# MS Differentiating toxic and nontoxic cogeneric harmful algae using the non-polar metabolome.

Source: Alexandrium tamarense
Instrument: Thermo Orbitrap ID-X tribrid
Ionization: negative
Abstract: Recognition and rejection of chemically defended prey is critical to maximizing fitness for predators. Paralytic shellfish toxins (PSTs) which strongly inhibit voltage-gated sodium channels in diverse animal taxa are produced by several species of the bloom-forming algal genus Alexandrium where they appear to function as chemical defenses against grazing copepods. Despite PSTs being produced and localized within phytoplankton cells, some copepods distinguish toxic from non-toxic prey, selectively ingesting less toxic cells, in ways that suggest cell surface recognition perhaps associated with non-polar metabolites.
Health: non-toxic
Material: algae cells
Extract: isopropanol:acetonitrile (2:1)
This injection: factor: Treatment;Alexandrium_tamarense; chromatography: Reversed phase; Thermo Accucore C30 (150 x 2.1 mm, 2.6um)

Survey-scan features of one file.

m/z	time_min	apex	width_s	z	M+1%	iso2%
660.396	2.08	1.7e5	4	-	-	-
833.425	2.08	1.6e5	3	-	-	-
1128.541	2.08	1.6e5	2	1	77	-
697.396	2.08	1.5e5	13	-	-	-
744.436	2.08	1.3e5	4	-	-	-
756.490	2.08	1.2e5	4	-	-	-
668.401	2.08	1.2e5	4	-	-	-
269.213	2.08	1.0e5	3	-	-	-
538.316	2.09	3.5e5	5	-	-	-
963.496	2.09	2.6e5	5	1	59	-
1083.490	2.09	2.5e5	3	1	101	-
401.255	2.09	2.3e5	3	-	-	-
395.259	2.09	2.3e5	3	-	-	-
1113.464	2.09	2.3e5	3	-	-	-
381.247	2.09	2.3e5	5	-	-	-
746.470	2.09	2.0e5	5	-	-	-
984.487	2.09	1.3e5	6	-	-	-
849.420	2.09	1.1e5	5	-	-	-
973.427	2.09	1.0e5	4	-	-	-
875.444	2.10	6.1e5	6	-	-	-
670.417	2.10	5.8e5	5	1	40	-
513.311	2.10	4.2e5	4	1	31	-
642.174	2.10	3.4e5	6	1	27	-
557.336	2.10	3.2e5	3	-	-	-
911.504	2.10	2.5e5	5	1	51	-
987.515	2.10	2.3e5	4	1	72	-
796.485	2.10	2.3e5	4	1	38	-
881.447	2.10	2.1e5	6	1	52	80
746.359	2.10	2.0e5	6	2	62	-
939.383	2.10	2.0e5	2	-	-	-
981.578	2.10	1.7e5	14	-	-	-
363.221	2.10	1.7e5	3	-	-	-
367.231	2.10	1.5e5	4	-	-	-
957.431	2.10	1.5e5	4	-	-	-
576.375	2.10	1.4e5	3	-	-	-
967.492	2.10	1.3e5	8	-	-	-
515.339	2.10	1.1e5	3	-	-	-
610.473	2.10	1.0e5	2	-	-	-
489.278	2.11	4.6e5	4	1	35	-
713.331	2.11	4.3e5	4	1	46	-
611.469	2.11	3.9e5	3	1	43	-
885.465	2.11	3.3e5	12	-	-	-
1279.354	2.11	2.5e5	3	1	109	80
644.401	2.11	1.9e5	7	1	44	-
1264.778	2.11	1.7e5	3	-	-	-
601.362	2.11	1.6e5	2	-	-	-
156.981	2.11	1.6e5	4	-	-	-
785.436	2.11	1.6e5	3	-	-	-
648.396	2.11	1.5e5	7	-	-	-
531.319	2.11	1.4e5	4	-	-	-
403.300	2.11	1.3e5	3	-	-	-
401.235	2.11	1.1e5	2	-	-	-
695.380	2.11	1.0e5	8	-	-	-
684.171	2.11	1.0e5	4	-	-	-
439.286	2.12	5.8e5	8	1	29	-
889.496	2.12	4.1e5	8	1	47	21
421.275	2.12	3.9e5	6	1	27	-
922.554	2.12	2.8e5	14	1	72	-
775.430	2.12	2.1e5	5	1	38	-
985.499	2.12	1.6e5	10	-	-	-
836.517	2.12	1.5e5	3	-	-	-
772.501	2.12	1.4e5	3	-	-	-
489.260	2.12	1.3e5	3	-	-	-
335.226	2.12	1.3e5	7	-	-	-
415.270	2.12	1.2e5	3	-	-	-
958.522	2.12	1.1e5	5	-	-	-
939.552	2.12	1.1e5	11	-	-	-
739.431	2.13	6.0e5	3	1	47	-
455.317	2.13	3.8e5	3	1	37	-
871.565	2.13	2.9e5	3	1	54	-
791.426	2.13	2.8e5	4	1	60	-
785.412	2.13	2.5e5	3	1	59	-
915.416	2.13	2.5e5	3	1	51	-
341.212	2.13	2.1e5	4	-	-	-
1269.530	2.13	2.1e5	6	-	-	-
739.394	2.13	1.5e5	4	-	-	-
859.485	2.13	1.5e5	12	-	-	-
285.208	2.13	1.3e5	3	-	-	-
815.480	2.13	1.3e5	11	-	-	-
983.484	2.13	1.2e5	6	-	-	-
1263.774	2.13	1.1e5	3	-	-	-
863.471	2.13	1.1e5	6	-	-	-
958.434	2.13	1.1e5	4	-	-	-
903.415	2.13	1.0e5	2	-	-	-
866.561	2.13	1.0e5	11	-	-	-
854.543	2.14	6.6e5	3	1	58	20
697.363	2.14	5.9e5	4	1	44	-
401.270	2.14	3.6e5	3	1	33	-
962.564	2.14	3.3e5	10	-	-	-
719.257	2.14	3.2e5	4	1	56	-
905.491	2.14	1.4e5	12	-	-	-
1532.026	2.14	1.2e5	3	-	-	-
686.412	2.14	1.1e5	3	-	-	-
1271.534	2.14	1.0e5	6	-	-	-
589.379	2.14	1.0e5	3	-	-	-
987.497	2.15	5.8e5	4	1	57	-
862.532	2.15	5.5e5	9	-	-	-
429.286	2.15	4.4e5	6	1	31	-
511.269	2.15	4.0e5	3	1	35	-
678.443	2.15	3.6e5	3	1	37	-
669.184	2.15	3.1e5	4	1	58	-
696.433	2.15	2.6e5	4	1	61	-
940.564	2.15	2.2e5	13	1	49	-
1067.544	2.15	2.1e5	3	1	69	-
523.305	2.15	2.1e5	3	-	-	-
742.475	2.15	2.0e5	5	-	-	-
740.459	2.15	1.8e5	4	1	58	-
719.140	2.15	1.7e5	3	-	-	-
865.462	2.15	1.7e5	8	-	-	-
744.454	2.15	1.4e5	3	-	-	-
858.417	2.15	1.4e5	6	-	-	-
447.276	2.15	1.3e5	4	-	-	-
753.410	2.15	1.1e5	9	-	-	-
848.516	2.15	1.0e5	7	-	-	-
866.510	2.16	5.4e5	7	1	46	-
788.496	2.16	5.3e5	3	1	50	-
723.417	2.16	3.0e5	4	1	33	-
720.352	2.16	2.4e5	4	-	-	-
959.502	2.16	1.8e5	5	1	47	-
564.338	2.16	1.6e5	3	-	-	-
1305.711	2.16	1.6e5	2	-	-	-
995.523	2.16	1.2e5	4	-	-	-
904.543	2.16	1.2e5	13	-	-	-
1062.545	2.16	1.0e5	3	2	186	-
838.451	2.17	6.9e5	4	1	23	-
686.448	2.17	4.6e5	4	1	42	-
874.412	2.17	3.8e5	3	1	37	-
924.570	2.17	3.4e5	18	1	60	-
963.567	2.17	2.8e5	3	-	-	-
170.833	2.17	2.5e5	3	-	-	-
839.454	2.17	2.5e5	3	-	-	-
1264.759	2.17	2.2e5	3	1	98	-
805.439	2.17	2.0e5	6	1	42	-
903.440	2.17	1.9e5	2	-	-	-
168.836	2.17	1.5e5	2	-	-	-
672.433	2.17	1.3e5	4	-	-	-
172.830	2.17	1.3e5	2	-	-	-
986.503	2.17	1.1e5	13	-	-	-
966.541	2.18	4.6e5	9	1	79	30
988.963	2.18	4.4e5	4	-	-	-
789.443	2.18	3.4e5	8	1	42	-
863.536	2.18	2.5e5	8	-	-	-
1798.982	2.18	2.4e5	2	-	-	-
1034.542	2.18	2.3e5	8	-	-	-
564.345	2.18	2.1e5	5	-	-	-
972.555	2.18	1.3e5	12	1	58	-
944.941	2.18	1.2e5	8	-	-	-
271.228	2.19	4.5e5	4	-	-	-
795.274	2.19	4.2e5	4	1	40	-
787.428	2.19	3.3e5	8	1	55	-
655.370	2.19	3.2e5	4	1	53	-
367.264	2.19	2.8e5	3	-	-	-
505.354	2.19	1.9e5	4	-	-	-
1565.964	2.19	1.7e5	7	-	-	-
399.254	2.19	1.5e5	5	-	-	-
1021.538	2.19	1.5e5	7	-	-	-
981.499	2.19	1.3e5	6	1	71	-
836.517	2.19	1.3e5	4	-	-	-
979.528	2.19	1.2e5	8	-	-	-
377.237	2.19	1.2e5	4	-	-	-
738.480	2.19	1.0e5	3	-	-	-
918.990	2.19	3.4e5	4	-	-	-
656.190	2.19	3.1e5	4	-	-	-
738.419	2.19	2.7e5	7	-	-	-
590.391	2.19	2.6e5	3	-	-	-
997.494	2.19	2.1e5	3	1	57	-
1075.510	2.19	1.7e5	7	-	-	-
786.517	2.19	1.6e5	3	-	-	-
1037.561	2.19	1.6e5	7	-	-	-
881.547	2.19	1.4e5	15	-	-	-
911.594	2.19	1.3e5	8	-	-	-
748.431	2.19	1.3e5	5	-	-	-
548.382	2.19	1.2e5	3	-	-	-
960.547	2.19	1.0e5	6	-	-	-
651.305	2.19	1.0e5	2	-	-	-
904.479	2.19	1.0e5	4	-	-	-
439.274	2.20	5.7e5	3	1	38	-
655.421	2.20	5.1e5	3	1	45	-
674.412	2.20	4.9e5	3	1	43	-
459.312	2.20	4.0e5	4	1	40	-
748.370	2.20	3.2e5	2	-	-	-
980.575	2.20	2.2e5	10	-	-	-
390.268	2.20	2.0e5	3	-	-	-
413.338	2.20	1.6e5	4	-	-	-
1726.067	2.20	1.6e5	3	1	78	-
562.323	2.20	1.4e5	4	-	-	-
441.265	2.20	1.3e5	2	-	-	-
784.468	2.20	1.2e5	2	-	-	-
799.429	2.20	1.2e5	7	-	-	-
881.494	2.21	5.8e5	3	1	45	-
893.494	2.21	5.4e5	7	1	55	-
906.559	2.21	4.1e5	13	1	55	20
521.361	2.21	3.0e5	3	-	-	-
559.303	2.21	1.8e5	2	-	-	-
699.411	2.21	1.5e5	13	-	-	-
1059.515	2.21	1.5e5	6	1	54	-
616.362	2.21	1.4e5	2	-	-	-
725.461	2.21	1.3e5	4	-	-	-
786.501	2.21	1.3e5	3	-	-	-
455.014	2.21	1.0e5	4	-	-	-
803.426	2.22	6.8e5	3	1	47	-
864.548	2.22	5.5e5	15	1	49	-
909.578	2.22	4.3e5	20	-	-	-
489.278	2.22	4.2e5	3	1	43	-
964.580	2.22	3.6e5	12	1	70	30
483.300	2.22	3.6e5	3	-	-	-
552.332	2.22	2.2e5	4	-	-	-
801.444	2.22	2.1e5	3	1	60	-
855.478	2.22	1.9e5	3	-	-	-
344.080	2.22	1.8e5	2	-	-	-
720.454	2.22	1.7e5	5	-	-	-
1023.474	2.22	1.4e5	3	-	-	-
944.550	2.22	1.4e5	4	-	-	-
1049.570	2.22	1.3e5	12	1	83	-
1022.542	2.22	1.1e5	7	-	-	-
365.236	2.23	6.5e5	3	1	20	-
520.387	2.23	4.3e5	3	-	-	-
463.292	2.23	4.0e5	4	-	-	-
945.522	2.23	3.4e5	4	1	54	-
443.302	2.23	3.3e5	7	-	-	-
563.343	2.23	3.0e5	3	-	-	-
339.232	2.23	2.3e5	3	-	-	-
710.449	2.23	1.7e5	5	-	-	-
944.510	2.23	1.2e5	7	-	-	-
497.295	2.23	1.2e5	6	-	-	-
493.358	2.24	6.4e5	3	1	22	-
737.415	2.24	6.1e5	7	-	-	-
383.259	2.24	3.1e5	3	-	-	-
784.486	2.24	2.7e5	4	1	46	-
747.289	2.24	2.4e5	3	-	-	-
711.231	2.24	2.4e5	4	-	-	-
404.302	2.24	2.3e5	3	-	-	-
527.327	2.24	2.2e5	3	-	-	-
853.478	2.24	2.2e5	3	-	-	-
712.234	2.24	2.0e5	2	-	-	-
907.510	2.24	2.0e5	9	-	-	-
939.130	2.24	2.0e5	3	-	-	-
780.491	2.24	1.6e5	4	-	-	-
354.220	2.24	1.5e5	2	-	-	-
571.348	2.24	1.4e5	8	-	-	-
1756.118	2.24	1.4e5	5	1	152	-
958.590	2.24	1.3e5	6	1	63	-
192.989	2.24	1.3e5	20	-	-	-
1710.111	2.24	1.3e5	3	-	-	-
876.548	2.24	1.2e5	14	1	59	-
435.312	2.24	1.1e5	4	-	-	-
782.506	2.24	1.0e5	4	-	-	-
957.432	2.25	5.9e5	4	1	58	-
926.600	2.25	4.4e5	4	1	62	-
833.425	2.25	4.1e5	6	1	46	47
1033.539	2.25	3.7e5	9	-	-	-
846.463	2.25	3.4e5	3	-	-	-
699.195	2.25	3.3e5	3	1	39	-
942.440	2.25	3.0e5	7	-	-	-
718.438	2.25	2.8e5	3	1	51	-
869.471	2.25	2.5e5	6	-	-	-
944.552	2.25	2.0e5	7	-	-	-
727.226	2.25	2.0e5	4	1	47	-
910.590	2.25	1.8e5	7	-	-	-
815.415	2.25	1.8e5	2	-	-	-
398.291	2.25	1.7e5	2	-	-	-
813.444	2.25	1.4e5	5	-	-	-
1053.108	2.25	1.4e5	2	-	-	-
866.564	2.25	1.3e5	9	-	-	-
658.372	2.25	1.2e5	3	-	-	-
703.145	2.26	4.7e5	4	1	44	49
911.442	2.26	4.5e5	4	1	54	-
926.531	2.26	4.0e5	9	-	-	-
724.464	2.26	3.7e5	4	1	39	-
912.549	2.26	3.4e5	3	1	50	-
782.470	2.26	2.9e5	3	-	-	-
482.350	2.26	2.3e5	3	-	-	-
939.421	2.26	2.3e5	3	1	72	-
800.532	2.26	2.2e5	2	-	-	-
753.362	2.26	1.9e5	4	-	-	-
814.533	2.26	1.9e5	3	-	-	-
974.585	2.26	1.8e5	3	-	-	-
239.060	2.26	1.8e5	3	-	-	-
1015.528	2.26	1.5e5	3	-	-	-
946.526	2.26	1.5e5	5	-	-	-
893.431	2.26	1.4e5	3	-	-	-
1365.977	2.26	1.4e5	10	-	-	-
780.442	2.26	1.3e5	7	-	-	-
911.484	2.26	1.3e5	6	-	-	-
1044.935	2.26	1.1e5	3	-	-	-
391.001	2.26	1.0e5	11	-	-	-
797.449	2.27	5.1e5	6	1	48	-
895.447	2.27	4.0e5	6	1	54	-
720.490	2.27	3.8e5	4	1	41	-
723.417	2.27	2.7e5	3	-	-	-
943.506	2.27	2.2e5	9	-	-	-
833.470	2.27	1.8e5	12	1	82	67
815.459	2.27	1.8e5	8	1	59	-
844.521	2.27	1.7e5	4	-	-	-
478.391	2.27	1.7e5	2	-	-	-
581.140	2.27	1.5e5	6	-	-	-
299.223	2.27	1.2e5	3	-	-	-
323.013	2.27	1.2e5	8	-	-	-
343.249	2.27	1.0e5	7	-	-	-
726.480	2.28	3.9e5	4	1	46	-
784.522	2.28	3.5e5	3	1	50	-
667.409	2.28	2.3e5	4	2	62	-
616.406	2.28	1.9e5	3	-	-	-
759.542	2.28	1.7e5	2	-	-	-
430.318	2.28	1.6e5	3	-	-	-
945.555	2.28	1.3e5	6	-	-	-
345.104	2.28	1.3e5	20	-	-	-
864.593	2.28	1.1e5	2	-	-	-
661.417	2.28	1.1e5	3	-	-	-
271.228	2.29	5.9e5	5	1	22	-
913.457	2.29	3.4e5	4	1	82	-
897.463	2.29	2.4e5	4	1	54	63
684.388	2.29	1.9e5	3	-	-	-
622.417	2.29	1.8e5	4	-	-	-
755.884	2.29	1.6e5	3	-	-	-
887.517	2.29	1.5e5	6	1	53	-
857.470	2.29	1.3e5	7	-	-	-
471.381	2.29	1.1e5	2	-	-	-
941.437	2.30	4.5e5	7	-	-	-
781.454	2.30	3.4e5	6	1	56	-
409.263	2.30	3.3e5	3	-	-	-
1022.568	2.30	1.7e5	6	-	-	-
716.422	2.30	1.5e5	3	-	-	-
715.350	2.30	1.2e5	3	-	-	-
672.388	2.30	1.0e5	4	-	-	-
816.527	2.30	6.9e5	4	1	55	-
835.441	2.30	5.1e5	4	1	46	-
959.447	2.30	5.0e5	4	1	53	21
943.452	2.30	4.5e5	5	1	67	-
471.333	2.30	4.3e5	3	-	-	-
379.234	2.30	2.9e5	3	-	-	-
885.501	2.30	2.5e5	7	-	-	-
761.461	2.30	2.5e5	3	1	47	-
859.485	2.30	1.8e5	9	-	-	-
834.538	2.30	1.8e5	6	1	49	-
695.401	2.30	1.7e5	2	-	-	-
865.479	2.30	1.5e5	6	-	-	-
863.590	2.30	1.5e5	3	-	-	-
1346.874	2.30	1.1e5	2	-	-	-
819.446	2.31	4.1e5	5	1	39	-
817.431	2.31	3.4e5	8	1	56	-
502.376	2.31	2.6e5	3	-	-	-
231.932	2.31	2.4e5	6	-	-	-
835.488	2.31	2.3e5	3	-	-	-
1127.704	2.31	1.8e5	2	1	67	-
953.146	2.31	1.7e5	3	-	-	-
291.008	2.31	1.3e5	20	-	-	-
838.442	2.31	1.3e5	3	-	-	-
470.274	2.31	1.2e5	3	-	-	-
1362.867	2.31	1.1e5	2	-	-	-
651.411	2.31	1.1e5	3	-	-	-
1088.957	2.32	5.6e5	4	1	33	-
449.312	2.32	4.1e5	3	-	-	-
989.548	2.32	3.1e5	6	1	63	-
655.473	2.32	3.0e5	2	-	-	-
664.383	2.32	2.7e5	3	1	49	38
453.290	2.32	2.6e5	3	-	-	-
437.258	2.32	2.4e5	3	-	-	-
411.210	2.32	1.8e5	3	-	-	-
877.527	2.32	1.8e5	7	-	-	-
716.478	2.32	1.7e5	2	-	-	-
630.383	2.32	1.5e5	3	-	-	-
923.542	2.32	1.3e5	7	-	-	-
783.471	2.32	1.2e5	7	-	-	-
1765.949	2.32	1.1e5	10	-	-	-
1094.932	2.32	1.1e5	4	-	-	-
506.292	2.32	1.1e5	4	-	-	-
878.543	2.32	1.0e5	3	-	-	-
861.420	2.33	6.1e5	9	-	-	-
512.360	2.33	4.0e5	4	1	36	-
591.357	2.33	2.7e5	3	-	-	-
626.336	2.33	2.6e5	4	-	-	-
779.438	2.33	2.4e5	9	-	-	-
173.436	2.33	2.3e5	4	-	-	-
787.477	2.33	2.0e5	7	1	45	-
986.622	2.33	1.5e5	7	1	75	-
466.354	2.33	1.2e5	6	-	-	-
405.017	2.33	1.1e5	24	-	-	-
849.481	2.33	1.0e5	4	-	-	-
781.443	2.33	1.0e5	6	-	-	-
412.307	2.33	1.0e5	4	-	-	-
411.359	2.34	2.9e5	3	-	-	-
714.443	2.34	2.7e5	6	1	44	-
942.595	2.34	2.5e5	3	-	-	-
846.537	2.34	2.4e5	7	1	75	-
946.569	2.34	2.3e5	4	1	60	-
567.088	2.34	1.7e5	3	-	-	-
502.331	2.34	1.7e5	4	-	-	-
717.425	2.34	1.5e5	8	-	-	-
455.317	2.34	1.2e5	4	-	-	-
868.944	2.34	1.1e5	3	-	-	-
423.007	2.34	1.1e5	33	-	-	-
299.099	2.35	2.4e5	18	-	-	-
538.376	2.35	1.8e5	2	-	-	-
856.543	2.35	1.3e5	3	-	-	-
855.454	2.35	1.1e5	6	-	-	-
870.522	2.36	2.2e5	8	-	-	-
926.599	2.36	2.0e5	2	-	-	-
764.496	2.36	1.7e5	3	-	-	-
988.500	2.36	1.2e5	3	-	-	-
